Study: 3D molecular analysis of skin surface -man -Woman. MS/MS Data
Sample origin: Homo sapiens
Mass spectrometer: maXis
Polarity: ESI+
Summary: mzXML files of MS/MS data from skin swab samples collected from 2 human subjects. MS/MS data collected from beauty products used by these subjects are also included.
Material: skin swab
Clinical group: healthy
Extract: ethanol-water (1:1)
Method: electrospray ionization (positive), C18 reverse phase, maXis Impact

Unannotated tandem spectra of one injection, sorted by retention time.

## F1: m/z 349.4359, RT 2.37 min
strong (>30%): 123.0382 125.0590 151.0374 155.0095 172.9666 184.0900 185.0793 203.0874 210.9619 233.1029 257.1582 260.2302 269.1080 307.1188 311.1356 325.0788

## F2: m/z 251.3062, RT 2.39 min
strong (>30%): 87.0933 97.0663 115.0364 115.9557 129.1004 151.0008 152.0490 182.1061 185.9601 191.0653 205.0855 209.0793 222.8126 233.1911 234.0243 236.1107 236.9950 249.1814

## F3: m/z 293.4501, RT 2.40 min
strong (>30%): 112.0790 112.8554 123.0449 140.9122 142.1335 154.9897 159.0783 160.1322 161.1401 191.0241 207.0647 223.0770 247.0317 250.1528 252.9706 254.8633 273.2161 284.2232

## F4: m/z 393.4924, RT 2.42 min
strong (>30%): 167.0269 180.9857 212.1777 239.9754 255.1589 256.9800 277.1009 281.1027 302.0257 311.1559 317.9837 332.1479 347.2063 355.1774 373.2568 375.2582 391.2220 391.3991

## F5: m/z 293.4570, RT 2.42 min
strong (>30%): 139.0388 154.1613 159.8045 160.1327 161.1351 213.0973 233.1427 273.2175 291.1273
medium (5-30%): 209.9434 236.0467 275.0745

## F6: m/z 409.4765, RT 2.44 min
strong (>30%): 127.1302 157.0477 165.9643 176.1105 181.2162 184.9418 221.0289 268.0816 272.8422 307.1788 315.8342 321.2135 323.2170 351.0356 363.2053 365.9404 383.0919 407.1876

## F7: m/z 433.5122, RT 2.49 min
strong (>30%): 135.1101 177.0127 195.0053 207.8827 241.1399 253.0417 279.0863 279.1195 291.0880 293.1827 323.1181 328.9737 342.9099 344.0345 344.2191 398.7682 413.3931 416.0144

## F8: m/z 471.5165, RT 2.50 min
strong (>30%): 146.9176 191.0637 210.9633 257.0450 265.9565 272.0912 288.0546 291.6993 297.1374 385.4763 402.9308 404.7659 419.9110 436.2065 452.2238 469.1517 469.1805 469.3831

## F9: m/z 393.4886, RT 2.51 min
strong (>30%): 149.0256 159.0015 185.9286 191.9364 209.0777 217.0723 219.9987 248.9882 250.0441 282.9450 286.3250 305.1714 310.1090 311.1695 334.2451 375.3064 382.8871 391.1965

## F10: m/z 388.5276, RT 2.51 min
strong (>30%): 113.0612 197.2231 207.1345 241.0782 285.0271 293.0023 295.0764 335.0967 371.2318 372.2218
medium (5-30%): 107.0817 161.1309 201.1258 210.0252 221.1363 222.9922 326.2369 329.0314

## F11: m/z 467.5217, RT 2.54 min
strong (>30%): 173.0014 184.9530 229.1448 234.8996 243.0836 295.1887 315.0469 347.8898 356.2137 359.9714 382.9914 398.9225 431.0973 455.2574

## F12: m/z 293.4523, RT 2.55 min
strong (>30%): 160.1328 161.1357 223.9405 229.0484 230.0552 231.2668 255.0549 257.9353 258.9972 261.0632 273.2208 291.1215 291.2233
medium (5-30%): 132.9563 144.9898 158.1119 236.9041 291.1520

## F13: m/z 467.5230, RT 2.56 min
strong (>30%): 140.0706 234.7710 267.0532 279.1749 287.1324 297.7916 308.2013 312.7656 321.0958 325.1298 351.1399 384.9789 385.0959 410.2423 415.4733 437.1734 449.1663
medium (5-30%): 281.1396

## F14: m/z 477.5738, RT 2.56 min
strong (>30%): 144.1498 194.9573 195.1601 203.0623 237.0904 239.8585 259.0574 277.0449 299.1733 357.0888 383.3138 385.9358 387.2110 388.9198 398.2265 415.2786 441.2470 475.9297

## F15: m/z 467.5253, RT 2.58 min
strong (>30%): 110.0745 147.0423 156.9327 279.0282 282.9936 309.2040 312.3781 330.3083 338.9700 358.1718 359.9436 378.2082 424.1224 429.6924 436.9315 459.6811
medium (5-30%): 399.7678 465.1658

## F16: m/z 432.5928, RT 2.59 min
strong (>30%): 361.9772 415.2554
medium (5-30%): 89.0574 133.0843 149.0077 319.0842 325.1543 327.1916 332.7027 359.1665 368.2001 375.3158 376.9170 411.2174 412.1701 416.2614 429.3790 430.1007

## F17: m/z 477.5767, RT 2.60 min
strong (>30%): 107.0522 108.0549 115.0384 133.0474 145.1688 151.0374 186.9162 257.1103 263.1285 381.0647 381.6514 384.9271 388.2325 414.2727 416.8927 432.2278 449.1460 461.1833

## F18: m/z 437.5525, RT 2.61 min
strong (>30%): 110.0681 175.0661 176.1206 219.1187 257.0720 259.2073 274.1937 286.8047 305.8022 347.3911 351.2284 358.9965 384.9778 398.2334 407.1322 417.1649 426.1895 430.4882

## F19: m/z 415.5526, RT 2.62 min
strong (>30%): 114.0993 170.8614 177.1227 251.1353 277.0408 299.1106 305.1658 309.1827 321.2055 325.9832 339.0356 353.0017 355.9083 355.9759 379.1757 397.2336 413.2043 413.2691

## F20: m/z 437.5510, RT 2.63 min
strong (>30%): 110.0742 191.0180 221.0308 228.8211 250.0803 256.8355 257.1673 271.8198 286.1610 295.1969 316.0166 343.1834 390.0921 403.2189 413.2238 413.4624 427.9484 431.2307

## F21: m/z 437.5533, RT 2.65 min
strong (>30%): 150.0338 179.0710 211.0625 221.0721 229.1190 234.8033 271.0920 315.1294 321.0764 324.1459 341.0636 354.9698 355.3897 373.1092 394.9915 417.1599 419.3122 435.2141

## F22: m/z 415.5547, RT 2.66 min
strong (>30%): 133.0884 145.0510 151.9112 177.1196 221.1376 252.2552 279.0738 289.0253 340.3145 354.9810 357.1208 379.1051 386.1801 413.2236
medium (5-30%): 327.1941 372.2374

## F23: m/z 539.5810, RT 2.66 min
strong (>30%): 193.0830 214.9300 253.0647 283.1399 337.1472 345.1362 347.1449 347.9912 387.2404 425.4905 454.9739 460.2129 480.9404 489.4861 510.1408 522.7140 536.8499 537.2602

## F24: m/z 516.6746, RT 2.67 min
strong (>30%): 99.0518 499.2763 500.2766
medium (5-30%): 104.1063 111.0468 162.0298 221.0840 249.9947 261.0999 261.1321 295.0772 363.9659 403.7222 450.0351 451.1120 451.1627 483.4831 501.2912

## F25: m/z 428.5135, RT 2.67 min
strong (>30%): 109.0309 125.0001 125.0962 138.0897 177.1064 186.9048 187.0953 189.1090 219.1535 222.0642 224.9075 230.9718 317.9398 339.1960 386.0824 389.2279 403.2547 411.0708

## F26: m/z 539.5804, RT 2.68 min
strong (>30%): 141.0724 146.9428 181.0492 187.9970 199.0583 212.0145 277.1129 303.0140 315.8112 338.1085 344.1051 345.1282 426.8869 436.7053 477.0389 498.5198 503.0387 538.0581

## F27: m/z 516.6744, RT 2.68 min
strong (>30%): 181.0652 287.1646 414.9602 499.2729 500.2856 501.2688 514.3147
medium (5-30%): 116.0668 151.0932 165.0573 167.9144 227.7718 259.8861 259.9149 307.1178 345.0173 446.0553 455.2479

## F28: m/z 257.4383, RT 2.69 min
strong (>30%): 98.0682 117.0935 147.0851 158.9273 177.1646 198.1499 216.0193 223.0465 239.1491 241.1469 251.0715 255.1142 255.2277
medium (5-30%): 96.9268 237.2147

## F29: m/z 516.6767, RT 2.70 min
strong (>30%): 191.0838 328.0294 334.7949 375.2102 379.1397 388.9647 412.9200 422.2544 423.0643 426.0609 460.2724 469.1932 472.0331 499.2773 501.2754
medium (5-30%): 305.1545 454.1635 455.2411

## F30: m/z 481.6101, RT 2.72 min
strong (>30%): 79.0200 137.0631 155.0191 192.9312 210.0870 233.0661 249.1245 270.0353 281.0752 291.0654 299.1068 302.9140 310.0855 317.1354 324.0245 327.1657 399.1943 472.7950

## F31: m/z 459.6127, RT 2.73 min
strong (>30%): 157.9659 163.1360 177.1104 220.1061 247.0343 247.0906 251.1192 265.1536 268.1163 269.1206 306.7070 307.1183 371.1255 375.9820 392.1147 412.2540 416.2709 439.1957

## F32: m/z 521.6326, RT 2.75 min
strong (>30%): 148.9735 154.0572 193.0861 222.9817 228.9960 249.1591 254.8693 295.1530 357.2005 381.0063 404.1709 416.2672 420.1690 424.1956 437.9503 483.0248 498.9653 511.9363

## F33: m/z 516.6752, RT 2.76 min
strong (>30%): 110.9800 130.0650 173.0790 195.1178 216.0636 258.2343 261.1294 281.1388 283.1438 312.0789 340.1133 349.1843 367.1924 435.8544 463.5017 499.2734 500.2790 513.1570

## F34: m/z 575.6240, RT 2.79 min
strong (>30%): 218.2122 264.0305 287.0583 304.7622 329.0791 371.1252 425.0887 426.0778 450.5504 453.1597 472.1374 478.1176 513.0841 516.1079 516.8766 530.1182 535.3162 543.2906

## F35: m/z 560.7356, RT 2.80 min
strong (>30%): 181.0466 305.1512 543.3005 544.3056
medium (5-30%): 110.0720 133.9113 135.1040 206.9925 243.1179 244.1252 261.1331 306.1529 308.9651 413.2600 455.2433 515.1544 524.2936 557.2678

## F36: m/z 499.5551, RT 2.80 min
strong (>30%): 103.0413 111.0406 127.0399 152.0485 194.9563 233.0780 255.1166 262.1425 267.1624 320.1501 331.1719 376.0626 385.0901 412.9729 421.2455 439.0785 466.2075 488.7513

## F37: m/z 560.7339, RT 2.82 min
strong (>30%): 543.2983 544.3026
medium (5-30%): 111.0428 133.0816 159.0981 163.9756 181.0414 185.0790 189.0900 211.8613 228.0815 240.1504 326.8886 343.1062 367.0815 396.0562 457.0137 558.1987

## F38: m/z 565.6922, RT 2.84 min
strong (>30%): 98.0644 193.0805 214.9449 255.0724 267.1562 282.0567 288.9986 335.1451 335.8083 341.9906 350.1960 399.0274 428.9783 431.1856 434.0533 468.4230 475.0776 503.2895

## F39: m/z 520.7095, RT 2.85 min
strong (>30%): 219.1015 503.3046 504.3026
medium (5-30%): 129.0504 166.0867 215.9816 221.1404 237.1123 265.9025 290.9195 298.1510 310.1942 318.3731 327.2053 351.0714 432.2025 498.5028 510.7888

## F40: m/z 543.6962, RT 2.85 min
strong (>30%): 141.0112 177.1172 181.0479 195.1288 200.9409 216.8948 221.1464 250.9017 267.1172 268.0740 289.0257 305.1446 346.0867 349.1729 401.2441 487.0029 498.5028 541.2644

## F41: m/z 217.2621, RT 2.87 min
strong (>30%): 101.0619 115.0534 116.0649 118.0754 119.0090 127.0716 131.9710 151.0374 154.0153 155.9720 157.1320 173.0782 174.9871 175.0793 177.0062 192.9978 204.1008 213.0563

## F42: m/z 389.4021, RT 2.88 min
strong (>30%): 149.0246 300.8956 304.9573 320.1046 327.0977 328.1493 329.1194 345.1032 350.0810 355.0981 371.2256 387.2570
medium (5-30%): 274.2893 296.9777 371.1463

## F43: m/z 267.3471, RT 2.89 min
strong (>30%): 177.0145 205.0944 233.1611 239.0703 250.0273 265.1012 265.1364
medium (5-30%): 123.1157 129.1299 142.0080 143.0864 147.0762 151.1478 175.0717 207.1566 249.1566 260.1953 265.1610

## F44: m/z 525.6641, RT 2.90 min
strong (>30%): 129.0666 140.0659 156.9952 168.0570 183.0687 219.1015 223.0714 281.1495 286.9267 291.2123 309.0435 331.1155 351.0838 368.1929 413.1284 464.0257 505.2569 517.3854

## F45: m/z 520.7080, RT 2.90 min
strong (>30%): 379.3664 407.2295 435.0045 498.4956 519.1412
medium (5-30%): 201.1475 224.0352 234.0612 267.1474 291.1139 299.1491 300.0858 314.9436 342.1499 363.0951 379.0410 451.3634 477.6759

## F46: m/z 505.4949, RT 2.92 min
strong (>30%): 137.0218 141.0684 172.9487 195.0296 262.8240 275.0319 275.0880 300.0894 311.1317 329.3767 330.0667 330.9745 373.0612 382.9167 394.9303 403.2048 432.0926 436.8782

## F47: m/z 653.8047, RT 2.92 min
strong (>30%): 176.1211 200.9642 243.0614 371.2727 414.0593 417.1458 497.5857 503.0148 537.0601 541.4121 542.5562 559.9180 606.1808 633.1207 637.0164 650.1997 651.1437 651.8597

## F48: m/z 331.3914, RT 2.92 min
strong (>30%): 135.0772 153.0715 157.0651 163.0757 164.0833 167.0734 190.0893 205.0603 223.0745 227.1070 249.1160 256.0753 275.1045 276.2805 281.0663 281.1330 287.1220 305.0937

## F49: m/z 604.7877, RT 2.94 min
strong (>30%): 587.3248 588.3281
medium (5-30%): 133.0892 139.0390 145.0830 177.1101 181.0450 185.0285 240.9045 283.1450 287.1563 295.0995 377.2155 400.1787 411.0410 416.9592 474.1870 583.1182

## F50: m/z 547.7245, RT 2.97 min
strong (>30%): 126.0202 133.0846 135.1004 178.1468 278.0594 278.9990 283.0178 310.9073 401.0388 408.0053 456.1869 524.9894
medium (5-30%): 177.1114 222.9647 309.1908 328.2009 339.1101 483.6566

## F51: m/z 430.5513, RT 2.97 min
strong (>30%): 147.1078 159.0637 175.1352 181.9509 208.9217 216.1197 217.1215 219.1755 242.1381 255.0704 257.9925 291.0668 329.7056 349.1968 353.9493 364.0478 367.0223 373.0884

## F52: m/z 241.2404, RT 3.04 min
strong (>30%): 131.0043 142.9059 151.8264 159.0600 181.0492 181.1522 184.0557 195.0660 202.9295 205.1033 225.1144 239.0948
medium (5-30%): 223.0095

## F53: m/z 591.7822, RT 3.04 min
strong (>30%): 133.0870 177.1134 236.9193
medium (5-30%): 201.0661 233.0887 242.0733 251.1206 265.1551 267.2617 280.9833 323.1495 377.1539 517.6943 524.1194 544.7186 569.0654 573.3781 590.2119

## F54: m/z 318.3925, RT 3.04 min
strong (>30%): 99.0425 111.9193 159.0814 210.1141 229.1447 259.8783 275.0620 278.3416 283.1445 284.0665 295.0860 296.0574 307.1723 307.6676 310.3606 315.2233 316.1539 316.2263

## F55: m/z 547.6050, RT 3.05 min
strong (>30%): 159.0714 175.0405 228.9008 268.0722 284.9659 353.1565 357.1232 358.8623 365.0775 388.0734 436.9995 520.5319 524.8393 526.5042 532.9056 544.1940 544.6861 544.9369

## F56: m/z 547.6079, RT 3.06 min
strong (>30%): 147.0450 210.9423 211.0984 214.1124 267.1541 291.0633 300.8896 301.0588 317.1829 326.0597 383.1193 463.9532 477.0678 490.1625 526.4899 526.9968 527.4902 527.9883

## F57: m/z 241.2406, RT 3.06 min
strong (>30%): 98.9514 139.0765 159.0637 160.0790 181.0502 186.9956 196.1008 202.9576 224.0860 239.0882 239.1228
medium (5-30%): 191.9192 239.1936

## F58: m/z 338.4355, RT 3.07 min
strong (>30%): 133.0845 184.1040 219.0841 219.1221 221.0260 221.1384 231.0578 241.1365 242.1349 245.1347 247.9242 263.1528 264.9798 283.1701 285.2679 287.1663 307.1789 328.7777

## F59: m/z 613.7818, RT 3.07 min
strong (>30%): 137.1033 145.0231 147.0788 202.0431 235.0364 316.0606 327.1887 343.0156 369.2323 399.1324 461.1463 481.2442 493.5379 499.1626 511.1147 517.0375 521.2487 562.0010

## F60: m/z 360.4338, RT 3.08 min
strong (>30%): 121.0276 159.0662 219.1283 223.9521 224.8193 240.9906 241.1330 281.1165 313.1037 327.1672 328.1730 349.1853 349.6954 350.1786 350.6892 357.7215 358.2207 358.7037

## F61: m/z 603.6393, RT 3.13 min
strong (>30%): 160.0916 175.2167 181.0449 187.9791 189.0854 197.0799 206.0845 224.1452 277.1080 281.0364 290.9954 328.3233 373.1190 425.1217 520.6716 547.3075 584.5746 600.2003

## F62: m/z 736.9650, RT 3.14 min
strong (>30%): 103.0398 111.0475 449.0421 525.3038 576.1870 719.4160
medium (5-30%): 117.0706 133.0272 167.0374 187.1426 190.0606 221.1325 267.0663 383.1193 631.3474 634.0674 674.4584 675.4094

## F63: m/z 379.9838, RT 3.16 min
strong (>30%): 248.1383 371.1953 371.7066
medium (5-30%): 125.0570 133.0867 139.0693 177.1336 193.0451 229.7680 274.1360 275.1438 315.6890 317.1293 331.1625 350.7781 362.1593 363.3112 370.9274

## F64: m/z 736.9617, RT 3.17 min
strong (>30%): 129.0508 194.0720 216.1431 240.1234 247.0382 321.9982 344.7122 350.1449 397.2462 435.1289 436.0175 460.1167 541.1663 557.2139 603.2113 696.6741 719.4043 733.2927

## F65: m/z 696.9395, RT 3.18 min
strong (>30%): 133.0844 191.1343 284.0391 285.1030 405.2205 430.4354 540.2226 543.1119 557.0730 603.2009 611.0935 613.9937 642.0673 671.2940 679.4035 681.3937 685.1693 685.7214

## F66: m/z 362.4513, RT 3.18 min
strong (>30%): 133.0844 174.0334 177.0886 177.1072 197.1048 200.1273 210.1165 263.1497 295.1844 305.1178 306.1021 317.1046 346.1322 351.2071 351.6934 352.2120 360.1743 360.6804

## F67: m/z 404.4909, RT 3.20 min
strong (>30%): 393.2103 393.7120
medium (5-30%): 133.0866 171.1457 208.0956 219.1167 231.0973 252.1252 274.1382 296.1582 318.6650 334.2805 349.1831 355.1108 398.2033 401.7196 402.2205 402.7284

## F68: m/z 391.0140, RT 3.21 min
strong (>30%): 133.0838 177.1102 185.1017 207.0797 208.0973 209.0735 241.1393 274.1454 281.3435 307.1896 329.6877 340.1845 371.2319 371.6949 382.2178 382.7246 389.1087 389.1962

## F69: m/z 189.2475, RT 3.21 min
strong (>30%): 97.1039 171.0998 172.1080 176.9513
medium (5-30%): 124.9950 125.0937 126.1006 129.9521 131.9556 131.9739 143.0533 149.9663 166.1209 167.9800 172.1283 174.9010 175.0984
weak (<5%): 171.2004

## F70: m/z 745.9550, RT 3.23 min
strong (>30%): 148.0506 197.0020 247.9936 270.9957 286.9241 313.3647 336.9049 366.1581 367.8962 395.2119 399.1928 421.2445 423.1208 503.8685 603.1050 649.5418 657.1801 697.1594

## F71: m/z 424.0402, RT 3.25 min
strong (>30%): 415.2252 415.7253
medium (5-30%): 219.1290 225.0824 271.0616 277.0890 296.1539 331.1966 335.0019 362.1912 374.0816 382.2137 393.2107 404.2333 412.7441 416.2288 416.7283 419.2248

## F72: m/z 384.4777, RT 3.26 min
strong (>30%): 160.0468 177.1053 197.1168 203.8009 219.1260 241.1337 254.1347 267.1680 312.0599 323.0179 323.1001 343.1052 347.1857 366.2006 371.1475 373.7220 374.2124 382.1924

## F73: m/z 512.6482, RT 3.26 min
strong (>30%): 80.0478 104.0970 109.0256 145.0643 261.1301 269.1325 274.1494 356.2260 376.1932 392.2004 426.1429 451.8896 454.1423 455.1307 464.1519 501.7769 503.2932 509.8092

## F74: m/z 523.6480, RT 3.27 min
strong (>30%): 166.0856 181.0464 294.1582 382.2236 415.7391 426.2011 426.7435 468.7632 471.2908 474.7698 487.1698 497.2644 498.2587 501.3054 512.7849 514.3022 520.8016 521.2935
